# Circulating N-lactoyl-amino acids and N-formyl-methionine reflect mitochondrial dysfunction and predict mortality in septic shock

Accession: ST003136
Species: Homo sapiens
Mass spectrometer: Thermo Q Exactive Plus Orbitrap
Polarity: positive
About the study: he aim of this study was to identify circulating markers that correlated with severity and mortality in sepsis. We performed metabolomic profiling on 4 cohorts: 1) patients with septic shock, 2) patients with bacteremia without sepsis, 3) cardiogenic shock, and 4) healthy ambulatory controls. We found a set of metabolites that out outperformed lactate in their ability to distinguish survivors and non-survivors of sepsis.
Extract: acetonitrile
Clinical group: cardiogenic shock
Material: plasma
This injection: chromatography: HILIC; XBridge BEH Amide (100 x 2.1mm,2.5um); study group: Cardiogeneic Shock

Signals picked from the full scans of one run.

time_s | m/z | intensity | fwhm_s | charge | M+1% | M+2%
292 | 118.079 | 5.3e5 | 7 | - | - | -
292 | 201.984 | 3.8e5 | 7 | - | - | -
292 | 234.027 | 3.0e5 | 7 | - | - | -
292 | 147.076 | 2.8e5 | 12 | - | - | -
292 | 73.078 | 1.9e5 | 6 | - | - | -
292 | 96.081 | 1.8e5 | 5 | - | - | -
292 | 319.063 | 1.6e5 | 5 | - | - | -
292 | 149.107 | 1.1e5 | 6 | - | - | -
292 | 236.022 | 1.0e5 | 6 | - | - | -
292 | 422.011 | 9.3e4 | 7 | - | - | -
292 | 118.178 | 7.7e4 | 5 | - | - | -
292 | 645.348 | 6.5e4 | 11 | - | - | -
292 | 315.105 | 6.5e4 | 5 | - | - | -
292 | 643.332 | 6.5e4 | 6 | - | - | -
292 | 111.092 | 4.4e4 | 8 | - | - | -
293 | 218.150 | 4.6e5 | 6 | - | - | -
293 | 155.082 | 4.0e5 | 7 | - | - | -
293 | 118.044 | 3.1e5 | 12 | - | - | -
293 | 98.035 | 1.9e5 | 11 | - | - | -
293 | 315.127 | 1.5e5 | 9 | - | - | -
293 | 115.061 | 1.5e5 | 11 | - | - | -
293 | 601.265 | 1.3e5 | 5 | - | - | -
293 | 254.106 | 8.8e4 | 5 | - | - | -
293 | 118.110 | 7.3e4 | 6 | - | - | -
293 | 275.053 | 6.5e4 | 6 | - | - | -
293 | 283.082 | 5.4e4 | 6 | - | - | -
294 | 523.048 | 1.2e6 | 7 | 1 | 16 | 16
294 | 398.033 | 1.2e6 | 7 | 1 | 8 | 13
294 | 773.077 | 8.4e5 | 5 | 1 | 17 | 32
294 | 466.208 | 8.3e5 | 5 | - | - | -
294 | 212.103 | 8.0e5 | 6 | - | - | -
294 | 104.082 | 6.9e5 | 7 | - | - | -
294 | 488.190 | 6.9e5 | 5 | 1 | 21 | -
294 | 493.130 | 5.5e5 | 6 | - | - | -
294 | 696.365 | 5.0e5 | 6 | 1 | 27 | -
294 | 108.011 | 4.9e5 | 7 | - | - | -
294 | 218.092 | 4.5e5 | 7 | - | - | -
294 | 130.050 | 4.4e5 | 7 | - | - | -
294 | 158.081 | 4.1e5 | 5 | - | - | -
294 | 795.059 | 4.0e5 | 6 | - | - | -
294 | 273.018 | 3.8e5 | 7 | - | - | -
294 | 545.030 | 3.6e5 | 7 | 1 | 25 | -
294 | 648.063 | 3.2e5 | 5 | - | - | -
294 | 137.027 | 3.2e5 | 5 | - | - | -
294 | 504.164 | 2.9e5 | 5 | - | - | -
294 | 127.021 | 2.8e5 | 6 | - | - | -
294 | 670.044 | 2.1e5 | 6 | - | - | -
294 | 618.145 | 2.1e5 | 5 | - | - | -
294 | 143.049 | 2.0e5 | 7 | - | - | -
294 | 191.139 | 1.7e5 | 9 | - | - | -
294 | 120.102 | 1.6e5 | 9 | - | - | -
294 | 99.067 | 1.5e5 | 24 | - | - | -
294 | 607.537 | 1.5e5 | 5 | - | - | -
294 | 797.056 | 1.4e5 | 5 | - | - | -
294 | 596.546 | 1.3e5 | 5 | - | - | -
294 | 187.071 | 1.2e5 | 6 | - | - | -
294 | 127.019 | 1.2e5 | 7 | - | - | -
294 | 376.051 | 1.1e5 | 5 | - | - | -
294 | 692.026 | 9.6e4 | 6 | - | - | -
294 | 176.092 | 9.6e4 | 6 | - | - | -
294 | 557.124 | 9.4e4 | 6 | - | - | -
294 | 301.117 | 8.3e4 | 13 | - | - | -
294 | 171.113 | 8.0e4 | 11 | - | - | -
294 | 145.061 | 7.6e4 | 9 | - | - | -
294 | 170.092 | 6.0e4 | 11 | - | - | -
294 | 186.076 | 5.6e4 | 8 | - | - | -
294 | 153.066 | 4.1e4 | 12 | - | - | -
295 | 251.037 | 7.0e5 | 6 | - | - | -
295 | 381.105 | 6.9e5 | 6 | 1 | 17 | -
295 | 174.112 | 6.2e5 | 12 | - | - | -
295 | 145.134 | 3.9e5 | 6 | - | - | -
295 | 114.055 | 3.9e5 | 8 | - | - | -
295 | 188.128 | 3.8e5 | 6 | - | - | -
295 | 167.049 | 3.4e5 | 6 | - | - | -
295 | 397.080 | 3.1e5 | 6 | - | - | -
295 | 184.091 | 2.1e5 | 6 | - | - | -
295 | 338.153 | 2.1e5 | 5 | - | - | -
295 | 163.978 | 2.0e5 | 9 | - | - | -
295 | 198.073 | 1.8e5 | 4 | - | - | -
295 | 159.009 | 1.7e5 | 6 | - | - | -
295 | 125.071 | 1.6e5 | 15 | - | - | -
295 | 501.066 | 1.5e5 | 5 | - | - | -
295 | 286.107 | 1.3e5 | 5 | - | - | -
295 | 471.531 | 1.2e5 | 5 | - | - | -
295 | 618.527 | 7.1e4 | 5 | - | - | -
295 | 453.082 | 5.6e4 | 5 | - | - | -
295 | 187.144 | 5.4e4 | 8 | - | - | -
295 | 87.055 | 4.1e4 | 16 | - | - | -
296 | 316.137 | 8.7e5 | 7 | 1 | 13 | -
296 | 322.157 | 6.1e5 | 6 | - | - | -
296 | 294.155 | 5.5e5 | 7 | - | - | -
296 | 441.997 | 3.3e5 | 9 | - | - | -
296 | 300.175 | 3.2e5 | 7 | - | - | -
296 | 657.293 | 2.5e5 | 6 | - | - | -
296 | 295.000 | 2.4e5 | 15 | - | - | -
296 | 567.012 | 1.9e5 | 7 | - | - | -
296 | 332.110 | 1.5e5 | 7 | - | - | -
296 | 497.045 | 1.3e5 | 8 | - | - | -
296 | 588.994 | 1.2e5 | 7 | - | - | -
296 | 202.144 | 9.9e4 | 7 | - | - | -
296 | 162.112 | 9.6e4 | 12 | - | - | -
296 | 146.980 | 9.3e4 | 13 | - | - | -
296 | 435.989 | 6.7e4 | 7 | - | - | -
298 | 316.982 | 4.3e5 | 8 | - | - | -
298 | 102.091 | 4.0e5 | 15 | - | - | -
298 | 185.960 | 3.4e5 | 6 | - | - | -
298 | 208.139 | 2.8e5 | 6 | - | - | -
298 | 100.112 | 2.5e5 | 8 | - | - | -
298 | 350.049 | 2.4e5 | 6 | - | - | -
298 | 463.979 | 2.1e5 | 5 | - | - | -
298 | 146.081 | 1.6e5 | 5 | - | - | -
298 | 177.139 | 1.4e5 | 14 | - | - | -
298 | 180.102 | 1.2e5 | 5 | - | - | -
298 | 105.068 | 1.0e5 | 5 | - | - | -
298 | 159.970 | 9.0e4 | 51 | - | - | -
298 | 146.060 | 7.9e4 | 19 | - | - | -
299 | 205.121 | 1.1e6 | 6 | - | - | -
299 | 196.023 | 9.5e5 | 16 | - | - | -
299 | 206.136 | 5.1e5 | 6 | - | - | -
299 | 629.241 | 4.2e5 | 5 | - | - | -
299 | 410.064 | 2.1e5 | 5 | - | - | -
299 | 157.975 | 2.0e5 | 57 | - | - | -
299 | 241.085 | 1.4e5 | 6 | - | - | -
299 | 221.076 | 1.1e5 | 20 | - | - | -
300 | 246.095 | 9.3e5 | 6 | - | - | -
300 | 252.115 | 5.4e5 | 6 | - | - | -
300 | 195.074 | 4.4e5 | 7 | - | - | -
300 | 242.079 | 2.7e5 | 5 | - | - | -
300 | 230.152 | 1.7e5 | 5 | - | - | -
301 | 167.031 | 1.2e6 | 6 | - | - | -
301 | 84.081 | 8.9e5 | 9 | - | - | -
301 | 233.063 | 8.8e5 | 8 | - | - | -
301 | 569.242 | 7.9e5 | 3 | - | - | -
301 | 116.052 | 4.3e5 | 5 | - | - | -
301 | 95.060 | 3.7e5 | 5 | - | - | -
301 | 197.090 | 2.8e5 | 8 | - | - | -
301 | 490.070 | 2.6e5 | 5 | - | - | -
301 | 163.048 | 2.1e5 | 7 | - | - | -
301 | 318.116 | 1.7e5 | 5 | - | - | -
301 | 501.198 | 1.4e5 | 13 | - | - | -
301 | 263.056 | 1.4e5 | 10 | - | - | -
301 | 152.068 | 1.3e5 | 5 | - | - | -
301 | 330.098 | 1.2e5 | 7 | - | - | -
301 | 196.094 | 1.1e5 | 6 | - | - | -
302 | 175.108 | 7.4e5 | 12 | - | - | -
302 | 204.030 | 6.7e5 | 8 | - | - | -
302 | 208.094 | 5.2e5 | 5 | - | - | -
302 | 157.097 | 5.1e5 | 12 | - | - | -
302 | 98.060 | 3.3e5 | 9 | - | - | -
302 | 408.074 | 3.0e5 | 6 | - | - | -
302 | 309.036 | 2.4e5 | 5 | - | - | -
302 | 131.082 | 2.2e5 | 9 | - | - | -
302 | 200.035 | 1.9e5 | 6 | - | - | -
302 | 71.062 | 1.7e5 | 7 | - | - | -
302 | 419.103 | 1.6e5 | 8 | - | - | -
302 | 232.011 | 1.4e5 | 7 | - | - | -
302 | 386.124 | 1.2e5 | 24 | - | - | -
302 | 307.065 | 1.1e5 | 6 | - | - | -
303 | 225.047 | 1.2e6 | 16 | - | - | -
303 | 199.069 | 1.0e6 | 5 | - | - | -
303 | 231.134 | 1.0e6 | 7 | - | - | -
303 | 395.156 | 9.2e5 | 10 | - | - | -
303 | 212.103 | 7.6e5 | 6 | - | - | -
303 | 150.000 | 2.4e5 | 5 | - | - | -
303 | 115.392 | 2.2e5 | 8 | - | - | -
303 | 116.755 | 2.2e5 | 9 | - | - | -
303 | 304.991 | 2.0e5 | 5 | - | - | -
303 | 134.092 | 1.9e5 | 6 | - | - | -
303 | 71.073 | 1.3e5 | 7 | - | - | -
303 | 187.079 | 9.7e4 | 14 | - | - | -
305 | 397.122 | 1.1e6 | 16 | - | - | -
305 | 221.063 | 4.3e5 | 16 | - | - | -
305 | 145.097 | 4.1e5 | 7 | - | - | -
305 | 403.142 | 4.0e5 | 15 | - | - | -
305 | 249.096 | 2.6e5 | 13 | - | - | -
305 | 390.105 | 2.3e5 | 20 | - | - | -
305 | 227.083 | 2.3e5 | 16 | - | - | -
305 | 643.379 | 2.1e5 | 5 | - | - | -
305 | 221.025 | 1.8e5 | 26 | - | - | -
305 | 359.135 | 1.8e5 | 10 | - | - | -
305 | 219.019 | 1.6e5 | 6 | - | - | -
305 | 394.152 | 1.4e5 | 6 | - | - | -
305 | 392.104 | 1.3e5 | 15 | - | - | -
306 | 158.067 | 8.2e5 | 9 | - | - | -
306 | 118.122 | 6.4e5 | 9 | - | - | -
306 | 174.124 | 6.1e5 | 6 | - | - | -
306 | 648.335 | 5.3e5 | 5 | 1 | 26 | -
306 | 205.097 | 3.2e5 | 16 | - | - | -
306 | 396.126 | 2.7e5 | 16 | - | - | -
306 | 305.082 | 1.9e5 | 13 | - | - | -
306 | 388.133 | 1.9e5 | 9 | - | - | -
306 | 220.030 | 1.8e5 | 15 | - | - | -
306 | 247.059 | 1.4e5 | 10 | - | - | -
306 | 254.066 | 1.4e5 | 7 | - | - | -
306 | 293.086 | 1.2e5 | 8 | - | - | -
307 | 245.150 | 7.5e5 | 17 | - | - | -
307 | 123.044 | 6.4e5 | 10 | - | - | -
307 | 240.095 | 4.1e5 | 5 | - | - | -
307 | 243.095 | 4.0e5 | 5 | - | - | -
307 | 261.088 | 2.6e5 | 15 | - | - | -
